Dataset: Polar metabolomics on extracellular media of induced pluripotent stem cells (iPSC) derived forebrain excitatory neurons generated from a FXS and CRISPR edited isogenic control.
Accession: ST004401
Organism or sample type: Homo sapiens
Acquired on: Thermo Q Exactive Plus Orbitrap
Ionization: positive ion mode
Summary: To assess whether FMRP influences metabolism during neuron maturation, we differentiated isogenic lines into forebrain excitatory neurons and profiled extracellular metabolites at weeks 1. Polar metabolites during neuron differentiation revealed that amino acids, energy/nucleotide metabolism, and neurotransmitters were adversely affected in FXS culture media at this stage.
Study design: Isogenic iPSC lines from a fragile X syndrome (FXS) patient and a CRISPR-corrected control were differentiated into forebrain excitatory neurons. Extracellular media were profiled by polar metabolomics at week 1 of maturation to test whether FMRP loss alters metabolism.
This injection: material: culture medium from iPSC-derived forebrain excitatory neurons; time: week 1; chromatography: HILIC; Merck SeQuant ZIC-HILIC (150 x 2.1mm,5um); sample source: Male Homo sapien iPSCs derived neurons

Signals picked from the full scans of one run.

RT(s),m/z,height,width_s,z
217,263.139,4.2e4,13,-
217,210.079,3.8e4,15,-
217,144.077,3.7e4,23,-
217,107.049,3.4e4,15,-
218,139.123,2.4e5,167,-
218,158.173,5.5e4,33,-
218,208.181,4.5e4,25,-
218,123.080,4.1e4,22,-
218,225.123,4.1e4,26,-
218,128.090,3.9e4,10,-
218,149.074,3.4e4,10,-
220,188.164,2.9e5,22,-
220,155.154,2.1e5,136,-
220,180.138,1.4e5,78,-
220,166.975,7.6e4,68,-
220,168.149,4.5e4,23,-
220,254.175,4.3e4,12,-
220,163.087,4.2e4,16,-
220,163.075,2.8e4,14,-
221,87.056,1.5e5,93,-
221,74.080,6.2e4,140,-
221,133.097,3.7e4,6,-
223,140.082,4.4e5,72,-
223,109.076,2.4e5,166,-
223,125.082,2.3e5,182,-
223,158.118,2.0e5,108,-
223,148.087,1.9e5,146,-
223,106.087,1.7e5,142,-
223,118.082,9.7e4,45,-
223,93.045,9.4e4,14,-
223,99.067,7.4e4,123,-
223,295.201,5.5e4,68,-
223,175.123,5.4e4,36,-
223,187.108,4.9e4,42,-
223,234.918,4.8e4,17,-
223,201.139,4.5e4,16,-
223,128.143,3.1e4,14,-
224,92.037,4.1e5,102,-
224,149.082,2.4e5,147,-
224,179.093,1.4e5,143,-
224,372.319,1.4e5,138,-
224,170.096,1.2e5,54,-
224,112.112,1.2e5,142,-
224,193.108,1.1e5,129,-
224,134.081,9.6e4,17,-
224,167.154,9.0e4,27,-
224,222.112,8.8e4,30,-
224,162.103,8.2e4,65,-
224,195.081,8.1e4,16,-
224,91.095,7.3e4,64,-
224,152.064,7.0e4,13,-
224,120.056,6.8e4,144,-
224,170.060,6.3e4,16,-
224,180.088,6.0e4,22,-
224,137.107,5.8e4,61,-
224,105.111,5.5e4,65,-
224,105.074,3.6e4,30,-
226,176.093,9.3e4,68,-
226,152.077,7.5e4,9,-
226,124.039,7.0e4,64,-
226,199.108,4.8e4,12,-
226,171.138,4.7e4,23,-
226,164.071,4.0e4,10,-
226,244.119,3.9e4,17,-
226,189.168,3.5e4,16,-
227,196.077,1.9e5,16,-
227,117.103,1.1e5,154,-
227,168.077,9.3e4,104,-
227,157.989,5.8e4,75,-
227,140.054,5.4e4,20,-
227,198.123,3.8e4,16,-
227,85.040,3.8e4,22,-
227,192.124,3.3e4,13,-
227,158.093,2.9e4,17,-
229,143.082,1.6e5,147,-
229,118.065,1.5e5,27,-
229,138.103,1.4e5,136,-
229,274.055,8.6e4,12,-
229,75.056,7.0e4,136,-
229,180.113,6.8e4,104,-
229,159.149,6.6e4,81,-
229,241.986,6.1e4,41,-
229,176.082,5.9e4,62,-
229,129.055,5.2e4,30,-
229,191.085,4.4e4,48,-
229,169.142,4.3e4,19,-
229,185.092,4.1e4,46,-
230,123.092,9.4e4,123,-
230,193.097,8.9e4,19,-
230,170.154,8.9e4,10,-
230,214.108,8.1e4,32,-
230,122.060,6.9e4,97,-
230,106.065,6.4e4,45,-
230,154.123,5.7e4,61,-
230,194.137,5.7e4,10,-
230,194.129,4.5e4,23,-
230,274.910,3.8e4,14,-
231,171.078,2.7e5,16,-
231,139.087,1.7e5,90,-
231,153.077,8.2e4,91,-
231,154.061,5.7e4,65,-
231,208.108,5.0e4,14,-
231,188.129,4.8e4,14,-
231,141.085,4.1e4,13,-
231,172.169,3.9e4,20,-
231,252.159,3.1e4,13,-
233,96.081,8.8e4,36,-
233,114.111,4.8e4,62,-
233,150.091,4.3e4,29,-
233,168.946,3.8e4,9,-
234,434.098,5.8e4,19,-
234,399.127,3.6e4,17,-
234,84.064,3.5e4,26,-
236,102.128,2.2e5,167,-
236,405.199,1.2e5,59,-
236,377.145,7.6e4,22,-
236,217.118,7.0e4,23,-
236,234.918,6.0e4,41,-
236,112.095,5.3e4,14,-
236,211.144,4.3e4,41,-
236,130.050,4.1e4,25,-
236,156.138,4.0e4,30,-
236,178.133,3.5e4,15,-
236,199.108,3.4e4,30,-
237,229.155,9.0e4,36,-
237,178.131,7.5e4,17,-
237,106.053,6.5e4,9,-
237,183.113,5.6e4,52,-
237,220.055,4.7e4,19,-
237,177.088,3.8e4,16,-
237,165.066,3.5e4,19,-
239,296.051,6.3e4,41,-
239,89.108,5.3e4,58,-
239,153.113,4.2e4,39,-
239,101.060,3.3e4,13,-
239,127.098,3.3e4,10,-
239,193.002,3.2e4,10,-
240,151.058,7.9e4,23,-
240,459.147,7.7e4,23,-
242,118.123,4.2e5,22,-
242,156.102,7.0e4,74,-
242,230.139,5.3e4,9,-
242,100.087,5.1e4,16,-
242,219.124,4.8e4,42,-
242,156.113,3.9e4,9,-
242,240.171,3.4e4,32,-
242,88.051,3.3e4,12,-
242,164.118,2.8e4,12,-
243,203.093,3.1e4,12,-
245,175.123,4.7e4,25,-
246,137.082,2.5e5,149,-
246,138.055,9.3e4,113,-
246,140.107,5.2e4,65,-
246,232.083,4.3e4,35,-
246,161.071,3.8e4,10,-
246,86.072,3.7e4,16,-
246,176.107,3.6e4,10,-
246,269.211,3.5e4,15,-
246,145.069,3.3e4,16,-
246,388.342,3.3e4,7,-
247,220.040,2.0e5,16,-
247,144.102,2.0e5,107,-
247,167.082,1.0e5,68,-
247,153.102,9.9e4,51,-
247,151.087,8.7e4,143,-
247,246.134,5.4e4,54,-
247,171.138,3.5e4,13,-
247,141.139,3.5e4,17,-
247,201.139,3.5e4,9,-
249,236.092,6.8e4,25,-
249,151.061,6.6e4,43,-
249,234.134,4.6e4,13,-
249,192.077,4.2e4,9,-
249,208.170,3.7e4,9,-
249,192.102,3.4e4,7,-
249,149.074,3.3e4,26,-
250,186.944,4.5e4,25,-
250,178.035,3.9e4,20,-
250,160.133,3.3e4,25,-
252,227.103,5.2e4,35,-
252,194.137,3.9e4,19,-
253,101.071,3.1e5,150,-
253,303.123,1.4e5,115,-
253,212.033,1.1e5,75,-
253,118.082,1.1e5,32,-
253,215.077,5.0e4,74,-
253,197.129,4.9e4,74,-
253,128.090,4.8e4,26,-
253,180.088,4.8e4,41,-
253,136.056,4.3e4,25,-
253,127.098,3.4e4,32,-
255,257.149,1.3e5,32,-
255,162.112,6.9e4,114,-
255,202.922,5.4e4,29,-
255,133.101,3.8e4,9,-
255,104.037,3.5e4,16,-
255,126.078,3.4e4,29,-
255,120.066,3.1e4,17,-
256,99.056,3.6e5,121,-
256,128.071,3.0e5,29,-
